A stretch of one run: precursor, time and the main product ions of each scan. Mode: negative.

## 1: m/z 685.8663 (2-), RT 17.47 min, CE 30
5 to 20%: 407.0961 384.9362 1024.1156 134.2672 800.5172 936.1331 157.2781 507.6555 259.1073 799.4083 407.0609 677.5956 217.7847 350.6452 99.4481 270.9977 123.1788 133.7486 277.0004. 20 to 50%: 238.9319 316.9482 374.9077 180.9732 102.9565. over 50%: 112.9855 173.4888 248.9608 306.9194.

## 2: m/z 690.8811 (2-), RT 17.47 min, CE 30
5 to 20%: 148.8428 148.8188 148.8111 452.9238 119.9463 148.8031 477.9203 148.7964 444.9630 284.8221 148.8590 173.7844 324.1091 197.6232 358.9171 147.0514 310.1129 148.8893 163.5175. 20 to 50%: 148.8354 173.4898 180.9729 148.8264 384.9352 148.8512. over 50%: 248.9606 112.9856 316.9483.

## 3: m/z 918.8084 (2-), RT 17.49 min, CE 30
5 to 20%: 112.9855 409.6647 102.9567 1703.7041 1827.6006 453.1790 1156.1190 170.9445 679.6605 109.0246 185.3383 1827.8872 154.6894 589.7300 1189.4648 430.7451 222.4594 124.6669 75.2153 117.7317 129.1907. 20 to 50%: 248.9602 173.4906 442.8937 316.9474. over 50%: 306.9193 238.9320 374.9067.

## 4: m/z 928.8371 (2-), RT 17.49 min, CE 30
5 to 20%: 180.9730 529.5609 299.0031 1065.5793 138.8955 1301.3403 1497.0587 1181.1354 321.6580 1130.9739 94.0619 401.2334 380.8773 92.6627 136.9682. 20 to 50%: 112.9852 173.4870 452.9225. over 50%: 248.9608 316.9487 384.9357.

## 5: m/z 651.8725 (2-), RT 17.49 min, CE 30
5 to 20%: 102.9566 180.9735 442.8935 384.9348 196.7627 1182.4844 154.1275 343.7359 105.6513 76.2276 630.8669 104.6856 439.5993 276.2859 532.4155 143.8116 188.7109 167.2367 109.8195 240.6886 118.3417. 20 to 50%: 173.4895 238.9325 306.9182 316.9479 374.9071. over 50%: 112.9854 248.9606.

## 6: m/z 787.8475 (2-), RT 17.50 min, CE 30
5 to 20%: 682.2379 289.5915 148.8004 103.4478 183.4868. 20 to 50%: 148.8255 238.9317 148.8429 180.9730 148.8169 148.8508 306.9201 384.9357 442.8913 148.8595 178.5022 148.8076 784.5410 732.3353 1484.4508. over 50%: 112.9855 148.8345 248.9608 316.9481 173.4907.

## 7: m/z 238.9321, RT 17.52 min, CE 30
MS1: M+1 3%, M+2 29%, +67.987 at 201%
up to 5%: 220.0277 98.0894 220.8860 196.1477 207.1891 185.9054. 5 to 20%: 164.8952 126.9049 195.1388 112.9854. over 50%: 102.9567.

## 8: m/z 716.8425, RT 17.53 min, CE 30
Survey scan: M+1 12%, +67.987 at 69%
5 to 20%: 102.9568 180.9732 306.9197 316.9493 77.9694 147.8428 237.9067 182.1520. 20 to 50%: 308.9164 112.9857 172.9416 248.9614 238.9322. over 50%: 240.9286 104.9538.

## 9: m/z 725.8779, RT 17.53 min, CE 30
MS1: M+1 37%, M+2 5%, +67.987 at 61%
5 to 20%: 316.9484 113.9888 181.9764 406.1435 672.8553 317.7251 538.7631 625.2654 406.1825 380.3117. 20 to 50%: 249.9644 180.9729. over 50%: 112.9855 248.9605.

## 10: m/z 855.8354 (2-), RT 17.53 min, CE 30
5 to 20%: 248.8397 213.0265 491.9726 369.8005 160.9925 380.6099 167.3340 143.0223 176.2302 113.4222 120.1020. 20 to 50%: 148.8491 173.4843 148.8240 173.4922 148.8155 316.9489 180.9723 148.8658 442.8937 525.0723 1490.6172 899.6943 541.2165. over 50%: 148.8324 112.9853 248.9609 148.8414.

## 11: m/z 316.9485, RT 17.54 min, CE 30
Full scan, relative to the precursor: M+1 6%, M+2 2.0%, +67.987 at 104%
over 50%: 112.9853.

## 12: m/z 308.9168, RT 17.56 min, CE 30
5 to 20%: 112.9855. over 50%: 104.9538.

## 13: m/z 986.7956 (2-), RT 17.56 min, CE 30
20 to 50%: 112.9853 248.9605 173.4833 1706.0315 378.7948 1053.4944 1752.8961 270.9506 384.9359 106.7928 1260.1969 396.9446 100.3059 203.3803 408.7814 422.8654 84.2930 132.3131. over 50%: 306.9194 374.9064 442.8943 173.4920 238.9317.

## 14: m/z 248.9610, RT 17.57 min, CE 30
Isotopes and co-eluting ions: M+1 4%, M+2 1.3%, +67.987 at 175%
up to 5%: 173.4884. over 50%: 112.9854.

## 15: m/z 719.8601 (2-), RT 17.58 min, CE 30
5 to 20%: 374.9079 442.8943 102.9569 126.9053 859.6343 510.8824 86.2462 631.6663 288.2008 939.2201 427.3901 132.3153 214.8027 286.7218 136.9656 78.8971 78.4432. 20 to 50%: 306.9191 238.9320 316.9478 180.9735. over 50%: 112.9855 248.9607 173.4908.

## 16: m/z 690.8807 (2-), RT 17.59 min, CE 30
5 to 20%: 452.9232 173.4814 1055.8005 275.6211 889.3629 475.1952 418.8321 1187.1732 827.9323 897.2952 1292.4640 78.9845 376.4166 221.1621 365.9304 89.8055 130.8586 126.0458 109.5444 96.8476 130.5145 110.2451. 20 to 50%: 173.4907 180.9734 384.9360. over 50%: 112.9854 248.9606 316.9484.

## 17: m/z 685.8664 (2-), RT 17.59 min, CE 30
5 to 20%: 442.8956 384.9355 452.9220 568.1305 289.2740 75.1140 636.0912 100.6279 959.2291 153.6320 701.2790 510.8818 152.7168 849.9496 1212.8534 171.3885 104.9457 1203.2334 98.9191. 20 to 50%: 238.9319 316.9476 180.9726 102.9566 374.9078. over 50%: 112.9855 173.4875 248.9610 306.9191.

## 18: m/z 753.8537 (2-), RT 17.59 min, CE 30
5 to 20%: 102.9565 442.8931 384.9366 406.5143 1287.6506 510.8816 1469.9532 1202.2842 106.7323 99.1602 153.9967 456.5902 329.2253 301.6108 137.3616 111.2877 357.4399 406.4359 124.7904 148.6298. 20 to 50%: 306.9200 316.9479 238.9318 180.9725 374.9079. over 50%: 112.9856 173.4898 248.9607.

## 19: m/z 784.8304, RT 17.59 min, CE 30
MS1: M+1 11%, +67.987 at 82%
5 to 20%: 238.9321 102.9567 180.9726 172.9414 316.9474 134.1753 287.1689 691.6583 535.4348 133.8932. 20 to 50%: 308.9168 112.9854 248.9602. over 50%: 240.9287 104.9538.

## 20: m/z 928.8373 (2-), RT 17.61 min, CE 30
5 to 20%: 520.9149 173.4943 153.1230 1280.0460 406.2204 1520.4585 1301.6694 167.8391 183.1542 161.5428 121.9101 109.9846 156.5201 115.2878 87.4524 179.6185 211.0574 217.9433 163.2776. 20 to 50%: 384.9350 112.9854 180.9728 452.9240. over 50%: 316.9479 248.9604 173.4849.

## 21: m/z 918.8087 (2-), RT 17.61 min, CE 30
5 to 20%: 409.0167 391.2052 384.9343 1481.6052 327.7110 136.6373 102.9566 146.7231 280.0674 252.7492. 20 to 50%: 238.9316 442.8941 173.4909 248.9603 316.9484 112.9854. over 50%: 306.9192 374.9058.

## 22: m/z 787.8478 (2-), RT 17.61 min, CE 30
5 to 20%: 1107.9912 552.2673 442.8931 208.5400 1065.6964 477.6316 1046.5526 191.7370 99.4416 125.6088 197.0660 172.4954 98.7065 130.1361. 20 to 50%: 180.9728 374.9060 173.4814 238.9319 102.9566. over 50%: 112.9855 248.9608 173.4906 316.9477 306.9193.

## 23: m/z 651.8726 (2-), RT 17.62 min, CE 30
5 to 20%: 173.4831 384.9346 442.8935 170.9436 173.4924 510.8812 914.8871 393.2597 1195.7629 302.8844 1087.9758 283.7244 84.2533 149.0233 751.2722 108.9481 355.9199 89.5766 99.7718 152.0940. 20 to 50%: 316.9478 180.9731 374.9069 102.9564. over 50%: 112.9855 248.9603 306.9190 238.9318.

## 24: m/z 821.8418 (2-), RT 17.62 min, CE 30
5 to 20%: 1480.1981 578.8719 721.9920 180.9726 124.1434 1470.1891 394.2645 218.6737 632.5322 186.8904 256.2095 135.9398 368.2640 89.9810 259.9890 373.4121 170.5376 91.6258 83.0025 175.7151 116.4728. 20 to 50%: 173.4854 238.9317 306.9198 1612.3000. over 50%: 112.9854 248.9608 316.9478.

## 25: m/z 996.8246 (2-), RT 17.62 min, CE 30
5 to 20%: 148.8097 209.9952 1432.2419 1280.3843 329.2511 820.6426 1338.8193 1194.1814 1306.0120 293.9099 1123.1310 112.2819 631.8397 148.7613 603.3187 572.5919. 20 to 50%: 112.9855 148.8263 173.4850 148.8441 148.8183 452.9237 148.8526 180.9735. over 50%: 316.9476 248.9610 148.8356 384.9374.

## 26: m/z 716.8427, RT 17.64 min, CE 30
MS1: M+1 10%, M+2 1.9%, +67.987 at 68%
5 to 20%: 180.9730 102.9564 238.9311 316.9485 224.8684 78.0163 377.8399 410.6862 407.0377 126.8362 205.2201. 20 to 50%: 248.9605 308.9155 172.9412. over 50%: 240.9285 104.9538 112.9855.

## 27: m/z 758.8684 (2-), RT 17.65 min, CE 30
5 to 20%: 406.3393 520.9098 406.1289 147.3335 974.1285 206.4330 701.2984 195.8606 1127.4341 275.3374 466.6888 453.4911 195.9014 190.8950 117.3474 89.0226. 20 to 50%: 384.9349 180.9727 452.9238 173.4824. over 50%: 248.9608 112.9855 316.9477 173.4915.

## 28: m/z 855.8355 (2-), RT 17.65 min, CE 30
5 to 20%: 842.9532 384.9357 616.4251 1252.7252 310.7562 611.9019 232.6538 76.6441 1340.6852 175.9165 104.7226 161.5571 466.9383 419.9722 77.5048 106.4202 102.9566 157.3707 99.9274 109.9493. 20 to 50%: 248.9604 173.4817 180.9730 316.9479 238.9316 374.9074. over 50%: 173.4910 112.9855.

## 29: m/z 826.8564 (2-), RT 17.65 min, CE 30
5 to 20%: 148.8098 148.8770 148.8608 1441.7180 460.3735 486.8150 120.4522 1043.0675 992.7337 303.8319 572.4739 385.8932 128.2566 148.8693. 20 to 50%: 173.4890 180.9728 766.5391 384.9352 452.9218 148.8264 148.8441 148.8183 148.8519. over 50%: 279.2330 112.9856 248.9608 316.9485 148.8354.

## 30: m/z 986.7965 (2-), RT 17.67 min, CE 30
5 to 20%: 406.7878 1239.0896 503.8569 1741.0774 644.8765 313.5836 406.8244 768.2119 194.6231 682.7825 90.4849 683.0222 237.7096 180.9729 235.3819 84.6314. 20 to 50%: 248.9610 374.9071 238.9316 112.9855. over 50%: 173.4874 306.9199.

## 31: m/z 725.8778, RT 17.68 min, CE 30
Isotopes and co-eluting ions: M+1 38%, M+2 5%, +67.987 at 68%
up to 5%: 372.8470 318.9546 87.0100 165.8542. 5 to 20%: 317.9520 113.9888 181.9763 180.9818 405.8047 218.2673. 20 to 50%: 180.9733 249.9645 316.9477. over 50%: 112.9855 248.9607.

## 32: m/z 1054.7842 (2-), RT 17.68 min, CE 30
20 to 50%: 1413.0195 1090.7908 1212.7552 787.9935 887.7906 135.3789 917.4133 420.3693 102.9564 941.2364 690.7132 351.5979 127.3657 413.7865 79.4363 109.8948 205.4047 961.1491 957.0169 498.9031 197.1835 76.1286. over 50%: 112.9853 173.4836 306.9200 173.4924 409.1799 316.9474.

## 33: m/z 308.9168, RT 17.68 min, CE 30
up to 5%: 102.9566 269.9892. 5 to 20%: 112.9857. over 50%: 104.9538.

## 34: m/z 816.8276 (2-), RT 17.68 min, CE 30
20 to 50%: 180.9738 148.8570 148.8128 238.9330 148.8039 248.9619 148.8656 1170.1411 298.6023 1037.1501 1157.7571 1255.8655 181.6774 136.7643 529.5095 374.9071 136.6384 87.0819 79.8245 106.2435 173.4936. over 50%: 148.8299 148.8396 112.9856 173.4857 148.8483 148.8214.

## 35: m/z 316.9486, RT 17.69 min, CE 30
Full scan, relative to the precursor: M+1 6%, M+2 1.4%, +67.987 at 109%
over 50%: 112.9852.

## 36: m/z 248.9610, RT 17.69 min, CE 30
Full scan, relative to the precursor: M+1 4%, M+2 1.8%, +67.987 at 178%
over 50%: 112.9855.

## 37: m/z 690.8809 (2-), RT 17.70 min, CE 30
up to 5%: 520.9118 124.9309 221.6762 789.1401 1151.2698 144.6886. 5 to 20%: 452.9229 173.4940. 20 to 50%: 384.9352 180.9732 173.4845. over 50%: 248.9606 112.9855 316.9481.

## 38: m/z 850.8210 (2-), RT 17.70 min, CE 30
up to 5%: 746.4689 96.7790 141.0929 245.0299 201.3323. 5 to 20%: 316.9485 102.9565 442.8945 112.9855 173.4851 170.9441 384.9349 180.9729 409.9352 954.5393 1426.8057 475.2719 179.6552 1444.0981 248.0535 157.4817 102.4366 205.3459 602.6201. 20 to 50%: 374.9064 248.9600. over 50%: 306.9191 238.9316.

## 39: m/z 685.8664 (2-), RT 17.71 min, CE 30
5 to 20%: 384.9352 510.8818 234.0698 452.9250 131.9130 466.3154 486.3052 609.1024 964.5829 85.9348 84.5249 223.5285 80.4686 206.0708 97.6735 87.2632 108.5974 115.4926. 20 to 50%: 316.9482 180.9731 102.9566 374.9067 442.8941. over 50%: 248.9607 112.9855 238.9316 306.9191 173.4895.

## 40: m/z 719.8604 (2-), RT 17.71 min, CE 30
5 to 20%: 442.8934 510.8804 384.9347 1047.1951 452.9221 850.7354 406.5392 533.8091 584.2025 121.7290 492.8172 89.6062 167.0394 93.3734 109.7331 87.2440 78.6621. 20 to 50%: 238.9318 173.4920 316.9480 180.9725 374.9067 173.4823 102.9564. over 50%: 112.9855 248.9603 306.9193.

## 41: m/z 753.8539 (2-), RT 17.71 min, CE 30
5 to 20%: 102.9566 384.9362 510.8839 407.4304 875.9683 407.4581 578.8702 312.1909 420.4886 577.9255 933.4363 362.9478 842.0501 345.2302 609.7253 180.9542 1027.2844 192.5136. 20 to 50%: 306.9194 316.9477 238.9321 180.9728 173.4922 173.4828 442.8943 374.9073. over 50%: 112.9856 248.9608.

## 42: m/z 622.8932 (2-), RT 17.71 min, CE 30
up to 5%: 173.4924. 5 to 20%: 384.9355 452.9247 173.4837. 20 to 50%: 180.9730. over 50%: 248.9606 112.9855 316.9479.

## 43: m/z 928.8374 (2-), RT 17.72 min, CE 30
up to 5%: 424.8944 881.6442 389.1326 1720.9082 1125.5115 652.2610 1111.2738 473.5736 689.9083 1023.2523 195.9500 149.3418 122.0773 94.0683 100.9944 267.4710 142.7227 80.5943 113.4962. 5 to 20%: 452.9225 180.9737 520.9123 663.8898. 20 to 50%: 384.9352 112.9855 173.4855. over 50%: 248.9606 316.9478.

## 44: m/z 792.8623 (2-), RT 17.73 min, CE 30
5 to 20%: 180.9731 452.9226 173.4883. 20 to 50%: 112.9855 384.9357. over 50%: 248.9606 316.9480.

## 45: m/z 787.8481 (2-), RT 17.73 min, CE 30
5 to 20%: 510.8812 442.8959 1299.1787 151.9209 359.2954 364.9956 211.1022 351.4601 209.0956 217.2737 588.8999 81.5795 294.8206 231.7593 133.4541 329.6647 299.8226 92.9204 117.0975. 20 to 50%: 306.9193 316.9477 180.9728 238.9317 374.9072 384.9362. over 50%: 173.4876 112.9855 248.9605.

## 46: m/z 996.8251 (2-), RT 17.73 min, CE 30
5 to 20%: 173.4825 520.9099 1737.9065 556.5031 877.0535 1191.2644 910.1500 407.4593 949.6868 166.0210 440.3471 441.3904 233.2336 235.6714 292.0465 91.1390 85.4986. 20 to 50%: 173.4916 452.9232 180.9724. over 50%: 316.9478 248.9608 112.9855 384.9352.

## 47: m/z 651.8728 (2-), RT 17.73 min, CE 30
up to 5%: 171.6491. 5 to 20%: 384.9359 170.9440 173.4815 442.8947 788.0809 321.8668 1047.6748 1276.5442 150.1501 155.1662 219.5849. 20 to 50%: 316.9483 180.9725 374.9069 102.9566. over 50%: 112.9855 248.9604 306.9193 173.4908 238.9317.

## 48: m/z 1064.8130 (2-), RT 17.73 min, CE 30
5 to 20%: 180.9725 1388.2269 406.8548 1056.9171 1871.7457 205.9355 550.4166 1225.0294 186.4862 139.0108 406.2579 118.7068 170.7255 238.7224 321.9373 128.0311 100.1260 169.1853 96.8532. 20 to 50%: 384.9356 112.9853. over 50%: 173.4858 316.9476 248.9609.

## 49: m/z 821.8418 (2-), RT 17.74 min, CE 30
5 to 20%: 442.8942 384.9368 476.7435 1079.9321 408.8410 406.5184 674.5184 243.0960 113.8232 110.7753 94.3137 102.9566 86.5167. 20 to 50%: 248.9609 316.9489 180.9727 238.9318 374.9073 306.9192. over 50%: 173.4870 112.9856.

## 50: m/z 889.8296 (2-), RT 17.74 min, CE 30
5 to 20%: 260.0902. 20 to 50%: 180.9732 374.9067 316.9491 384.9387 306.9197 1619.2544 795.4969 616.6347 467.2445 78.3320 1544.6119 185.5429 98.8942 648.9583 164.0249 117.7029 641.9061 326.9950 306.1179. over 50%: 112.9857 173.4902 248.9604.

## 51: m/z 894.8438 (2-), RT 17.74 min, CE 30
5 to 20%: 180.9728 452.9243 1656.8148 408.0880 242.1302 796.9014 117.1965 1498.9557 570.6380 637.8784 380.4102 96.2439 142.3775 84.8954 501.6778 229.4582 378.4856 75.8162 83.3461 80.4794 232.9277 118.9223 169.2607. 20 to 50%: 384.9358. over 50%: 112.9856 248.9605 173.4885 316.9476.

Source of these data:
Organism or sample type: Helicoverpa armigera
Instrument: Thermo Fusion Tribrid Orbitrap
Method: negative mode
Medium: artificial diet
Material: whole larvae
Treatment: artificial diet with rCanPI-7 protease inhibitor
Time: mid response (12-24 h)
This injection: sample source: Mid
Title: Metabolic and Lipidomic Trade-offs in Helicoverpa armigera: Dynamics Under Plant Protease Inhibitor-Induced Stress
